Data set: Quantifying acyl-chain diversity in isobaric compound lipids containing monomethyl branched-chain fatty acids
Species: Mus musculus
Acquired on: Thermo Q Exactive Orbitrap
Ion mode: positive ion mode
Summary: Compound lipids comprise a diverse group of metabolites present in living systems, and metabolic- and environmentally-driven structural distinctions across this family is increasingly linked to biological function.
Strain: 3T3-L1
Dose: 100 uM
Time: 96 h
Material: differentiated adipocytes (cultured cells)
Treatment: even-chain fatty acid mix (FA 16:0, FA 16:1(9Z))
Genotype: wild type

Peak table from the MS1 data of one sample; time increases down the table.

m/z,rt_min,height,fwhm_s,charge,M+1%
732.5529,27.03,8.1e5,7,-,-
793.7095,27.03,7.8e5,6,-,-
591.5337,27.03,4.8e5,8,1,38
941.7282,27.03,3.5e5,10,1,79
219.7027,27.03,3.4e5,9,2,24
831.7765,27.04,6.5e5,9,1,62
369.3508,27.04,4.0e5,10,-,-
951.7577,27.04,3.7e5,10,1,66
910.8224,27.07,1.5e6,6,1,67
577.5528,27.07,5.9e5,10,1,45
876.8376,27.07,3.3e5,19,-,-
860.8057,27.08,3.3e6,10,1,65
603.5341,27.08,1.3e6,16,1,50
1713.5833,27.08,3.5e5,6,1,99
1718.5396,27.10,1.2e6,7,1,146
886.8209,27.11,1.6e6,9,1,69
883.8357,27.11,4.9e5,10,-,-
563.5390,27.13,3.1e6,11,1,40
805.7631,27.13,2.0e6,9,1,55
1692.5236,27.13,1.9e6,7,1,137
563.5042,27.13,1.0e6,10,1,40
565.5188,27.13,6.9e5,6,1,45
1687.5669,27.13,5.2e5,7,1,125
1662.5144,27.13,4.3e5,7,1,102
893.8708,27.13,3.6e5,8,-,-
213.1988,27.13,3.2e5,8,-,-
873.7298,27.14,2.5e6,9,1,63
827.7453,27.14,1.5e6,10,1,71
850.8196,27.14,9.8e5,15,1,54
1088.9787,27.14,4.6e5,21,1,77
925.7425,27.14,4.1e5,8,1,60
915.7167,27.16,4.5e5,8,-,-
892.8684,27.17,5.7e5,10,-,-
551.5382,27.20,2.0e6,11,1,44
839.7464,27.20,9.7e5,8,1,55
945.8664,27.21,2.2e6,10,-,-
779.7483,27.24,2.2e6,7,1,50
944.8632,27.26,3.2e6,10,-,-
801.7303,27.26,3.1e6,7,1,54
537.4900,27.26,1.5e6,8,1,41
866.8533,27.26,1.0e6,9,1,52
825.8073,27.26,7.4e5,11,1,33
938.8529,27.26,7.2e5,10,1,67
838.8214,27.26,7.1e5,7,1,54
880.8692,27.26,6.9e5,6,1,49
817.7052,27.26,4.7e5,6,-,-
949.8193,27.26,3.8e5,9,1,53
552.5064,27.27,2.4e6,16,1,22
946.8736,27.27,1.2e6,11,1,48
813.7302,27.27,1.1e6,7,1,53
240.2683,27.27,1.0e6,12,1,18
900.8380,27.27,4.6e5,10,1,77
834.7536,27.29,3.7e6,5,1,51
846.7547,27.29,3.7e6,6,1,64
818.7238,27.29,3.5e6,6,1,54
794.7230,27.29,2.9e6,6,1,56
808.7379,27.29,2.8e6,6,1,55
864.7995,27.29,2.7e6,6,1,64
862.7843,27.29,2.6e6,5,1,65
874.7848,27.29,2.1e6,6,1,63
810.7522,27.29,2.1e6,6,1,45
806.7231,27.29,2.0e6,6,1,50
792.7075,27.29,1.8e6,6,1,58
796.7390,27.29,1.7e6,3,1,46
890.8133,27.29,1.3e6,6,1,69
832.7391,27.29,1.1e6,6,1,50
902.8132,27.29,9.2e5,6,1,67
825.6947,27.29,6.0e5,8,1,55
988.9262,27.29,5.9e5,9,-,-
760.5849,27.29,5.6e5,7,-,-
855.7396,27.29,5.4e5,4,1,59
827.7082,27.29,5.3e5,9,1,57
861.7720,27.29,5.3e5,5,-,-
888.8002,27.29,4.9e5,7,1,61
732.5532,27.29,4.7e5,5,1,33
766.6917,27.29,4.7e5,6,1,67
974.9103,27.29,4.1e5,12,-,-
790.6913,27.29,4.1e5,6,1,62
782.7215,27.29,3.8e5,5,1,55
804.7078,27.29,3.7e5,3,-,-
893.7932,27.29,3.7e5,5,1,56
1002.9426,27.29,3.6e5,11,1,73
844.7374,27.29,3.4e5,5,1,46
781.7115,27.29,3.3e5,9,-,-
888.8380,27.30,1.7e6,10,1,63
871.7714,27.30,5.9e5,9,-,-
923.8038,27.32,1.1e6,10,1,70
917.7941,27.36,3.7e5,8,-,-
912.8378,27.37,1.8e6,7,1,70
589.5551,27.39,3.4e6,9,1,41
932.9002,27.39,8.1e5,9,1,60
874.8226,27.39,5.7e5,11,1,59
867.7772,27.40,3.0e6,9,1,59
845.7953,27.40,1.4e6,9,1,54
890.8540,27.40,1.0e6,10,1,59
946.9166,27.40,5.7e5,9,1,61
883.7504,27.40,4.2e5,8,1,70
886.8223,27.40,3.5e5,8,-,-
976.9268,27.42,1.2e6,9,1,71
832.7393,27.42,8.5e5,3,-,-
